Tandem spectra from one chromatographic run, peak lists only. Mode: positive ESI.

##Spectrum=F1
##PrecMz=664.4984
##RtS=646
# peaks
649.5876 [100], 369.3506 [31], 361.3091 [13], 373.3103 [8]

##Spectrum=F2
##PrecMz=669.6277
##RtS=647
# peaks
371.3582 [100], 370.3546 [80], 669.6262 [62], 372.3614 [44]
369.3509 [24]

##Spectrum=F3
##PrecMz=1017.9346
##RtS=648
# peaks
1017.9343 [100], 369.3517 [44], 591.5338 [15], 890.8136 [11]
603.5329 [9], 617.5502 [3], 589.5170 [3], 577.5163 [2]
593.5497 [2]

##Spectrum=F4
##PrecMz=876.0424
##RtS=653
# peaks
577.5164 [100], 857.7509 [79], 602.5179 [65], 576.5031 [59]
578.5192 [55], 603.5316 [47], 575.5002 [33], 601.5142 [28]
858.7575 [11], 579.5278 [6]

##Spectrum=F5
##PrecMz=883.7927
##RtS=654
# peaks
605.5477 [100], 577.5164 [94], 579.5322 [93], 878.8169 [8]

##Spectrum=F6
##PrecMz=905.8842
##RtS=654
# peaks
606.5503 [100], 605.5473 [97], 604.5357 [91], 603.5323 [76]
608.5672 [27], 607.5659 [18], 632.5679 [15], 888.8058 [9]
631.5638 [8], 578.5208 [8]

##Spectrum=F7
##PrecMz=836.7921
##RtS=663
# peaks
563.5391 [100], 537.5222 [61], 369.3517 [60], 577.5183 [17]
819.7758 [16], 565.5546 [8], 591.5663 [6], 551.5036 [6]
642.6125 [5]

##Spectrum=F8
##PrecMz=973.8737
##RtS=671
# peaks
932.8610 [100], 633.5802 [55], 635.5962 [47], 659.5948 [41]
603.5337 [40], 575.5031 [35], 631.5669 [23], 674.6126 [23]
673.6134 [10], 604.5364 [9]

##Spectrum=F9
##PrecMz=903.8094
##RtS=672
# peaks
607.5657 [100], 903.8162 [78], 894.8461 [61], 579.5331 [51]
604.5372 [25], 603.5327 [12], 593.5485 [12], 621.5800 [7]
602.5226 [5], 606.5533 [4]

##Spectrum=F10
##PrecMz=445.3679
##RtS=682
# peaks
413.2639 [100], 445.3640 [89], 427.3539 [12], 417.3708 [12]
139.0748 [10], 307.2976 [9], 301.1467 [8], 137.0598 [6]
403.3570 [6], 428.3701 [6]

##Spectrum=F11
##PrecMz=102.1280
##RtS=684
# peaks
102.1300 [100], 60.0476 [36], 60.0838 [25], 58.0678 [3]
74.0980 [2]

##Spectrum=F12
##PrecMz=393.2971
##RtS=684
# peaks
149.0229 [100], 150.0257 [79], 151.0273 [42], 393.2914 [24]
168.0391 [18], 280.1607 [11], 167.0337 [9], 169.0387 [9]
113.1351 [5]

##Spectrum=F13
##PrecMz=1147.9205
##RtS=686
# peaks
1147.9207 [100], 960.8915 [20], 979.8062 [15], 661.6118 [12]
603.5320 [9], 703.5611 [8], 663.6274 [7], 687.6255 [6]
631.4665 [6], 701.5452 [6]

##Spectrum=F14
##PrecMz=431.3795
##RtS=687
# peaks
429.3702 [100], 431.3787 [42], 165.0903 [20], 166.0923 [5]
205.1226 [5]

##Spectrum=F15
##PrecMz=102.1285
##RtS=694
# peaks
102.1288 [100], 60.0469 [27], 60.0833 [24], 58.0677 [3]

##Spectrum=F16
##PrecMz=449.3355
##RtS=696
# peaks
59.0622 [100], 279.0933 [66], 219.0570 [41], 149.0235 [40]
195.0164 [20], 177.0434 [15], 195.0520 [14], 237.1010 [8]
279.1627 [8], 191.0617 [7]

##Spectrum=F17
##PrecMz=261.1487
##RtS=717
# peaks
98.9756 [100], 195.0172 [60], 196.0202 [54], 158.0119 [49]
195.0533 [45], 159.0170 [44], 178.0475 [40], 134.9959 [38]
116.9863 [37], 196.0580 [35]

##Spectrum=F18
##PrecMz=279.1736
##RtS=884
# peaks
149.0228 [100], 98.9760 [77], 195.0173 [71], 177.0428 [53]
195.0541 [44], 177.0066 [43], 219.0559 [37], 88.1129 [30]
237.0643 [30], 116.9857 [24]

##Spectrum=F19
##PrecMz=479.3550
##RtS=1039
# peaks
88.1133 [100], 89.1163 [26]

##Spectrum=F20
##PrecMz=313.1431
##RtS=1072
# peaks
149.0229 [100], 313.1462 [67], 91.0547 [52], 205.0844 [26]

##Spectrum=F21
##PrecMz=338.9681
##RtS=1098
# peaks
292.9854 [100], 338.9666 [49], 274.9741 [39], 195.0169 [37]
237.0272 [31], 177.0054 [20], 256.9653 [11], 158.9955 [9]
208.9640 [9], 98.9753 [9]

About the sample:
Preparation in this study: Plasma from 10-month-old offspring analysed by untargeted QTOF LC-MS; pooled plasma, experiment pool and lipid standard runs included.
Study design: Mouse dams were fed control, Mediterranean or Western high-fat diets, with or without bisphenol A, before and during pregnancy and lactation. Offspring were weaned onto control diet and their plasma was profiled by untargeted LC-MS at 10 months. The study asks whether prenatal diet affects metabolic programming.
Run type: pooled QC
Title: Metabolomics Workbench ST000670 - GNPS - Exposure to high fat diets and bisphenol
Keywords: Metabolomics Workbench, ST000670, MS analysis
